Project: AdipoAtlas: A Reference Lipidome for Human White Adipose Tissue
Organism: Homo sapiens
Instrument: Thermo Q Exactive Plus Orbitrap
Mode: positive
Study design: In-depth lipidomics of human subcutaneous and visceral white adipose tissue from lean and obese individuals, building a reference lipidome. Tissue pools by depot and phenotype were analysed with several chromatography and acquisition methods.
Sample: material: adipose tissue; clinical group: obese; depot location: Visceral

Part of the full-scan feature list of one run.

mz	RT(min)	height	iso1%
214.070	0.08	1.3e6	17
159.030	0.10	2.7e6	-
100.076	0.10	2.7e6	-
214.084	0.10	1.7e6	-
215.089	0.10	1.4e6	-
170.027	0.10	1.4e6	-
214.095	0.10	1.2e6	10
208.043	0.10	7.0e5	-
149.023	0.10	6.9e5	-
121.065	0.10	6.7e5	-
120.056	0.10	6.5e5	-
109.102	0.10	6.0e5	-
101.097	0.14	1.1e6	-
123.079	0.14	6.7e5	-
100.076	0.15	1.9e6	-
160.023	0.15	1.4e6	-
214.085	0.15	1.3e6	-
149.023	0.15	7.6e5	-
297.082	0.18	3.1e6	7
224.067	0.18	1.9e6	-
170.027	0.18	1.3e6	-
101.097	0.18	1.0e6	-
101.024	0.18	6.0e5	8
160.023	0.21	1.5e6	-
214.085	0.26	1.4e6	-
129.091	0.26	8.0e5	-
224.063	0.27	4.1e6	-
100.076	0.27	1.9e6	-
126.023	0.27	1.6e6	8
215.089	0.27	1.5e6	-
214.070	0.27	1.3e6	-
109.102	0.27	6.4e5	-
170.027	0.29	1.3e6	7
109.029	0.29	8.7e5	-
208.043	0.29	5.8e5	-
113.060	0.29	5.8e5	-
109.029	0.33	7.5e5	-
149.023	0.33	7.1e5	-
159.030	0.34	1.9e6	-
160.023	0.34	1.2e6	-
123.079	0.38	1.4e6	-
170.027	0.39	1.2e6	8
299.062	0.39	1.1e6	-
298.082	0.40	5.8e5	-
100.076	0.43	1.3e6	-
214.085	0.43	1.2e6	-
170.027	0.43	1.1e6	-
224.063	0.47	3.8e6	-
170.027	0.47	1.3e6	-
101.097	0.47	1.1e6	-
149.023	0.48	6.8e5	-
215.089	0.49	1.5e6	-
216.096	0.49	1.4e6	-
160.023	0.49	1.1e6	-
216.094	0.49	1.1e6	-
215.087	0.49	9.0e5	-
129.091	0.49	7.8e5	-
129.102	0.50	5.6e6	-
113.071	0.50	5.5e6	-
127.123	0.50	5.0e6	-
130.123	0.50	5.0e6	-
128.107	0.50	4.8e6	-
144.138	0.50	4.1e6	-
157.134	0.50	4.1e6	-
103.956	0.50	4.1e6	-
124.087	0.50	3.8e6	-
198.160	0.50	3.5e6	-
171.149	0.50	3.1e6	-
141.139	0.50	3.1e6	-
213.160	0.50	2.8e6	-
118.087	0.50	2.7e6	-
126.092	0.50	2.4e6	-
158.154	0.50	2.4e6	-
144.102	0.50	2.1e6	-
212.176	0.50	2.0e6	-
158.118	0.50	2.0e6	-
163.098	0.50	1.9e6	-
227.175	0.50	1.9e6	-
151.098	0.50	1.9e6	-
175.098	0.50	1.8e6	-
130.086	0.50	1.6e6	-
277.202	0.50	1.6e6	-
207.161	0.50	1.6e6	-
233.176	0.50	1.5e6	-
140.107	0.50	1.5e6	-
121.966	0.50	1.5e6	-
141.959	0.50	1.5e6	-
105.954	0.50	1.4e6	-
108.081	0.50	1.4e6	-
126.066	0.50	1.2e6	-
113.096	0.50	1.2e6	-
156.102	0.50	1.1e6	-
160.133	0.50	1.1e6	-
260.151	0.50	1.0e6	-
218.140	0.50	1.0e6	-
246.171	0.50	1.0e6	-
206.140	0.50	9.7e5	-
122.097	0.50	9.2e5	-
204.125	0.50	9.0e5	-
143.082	0.50	8.7e5	-
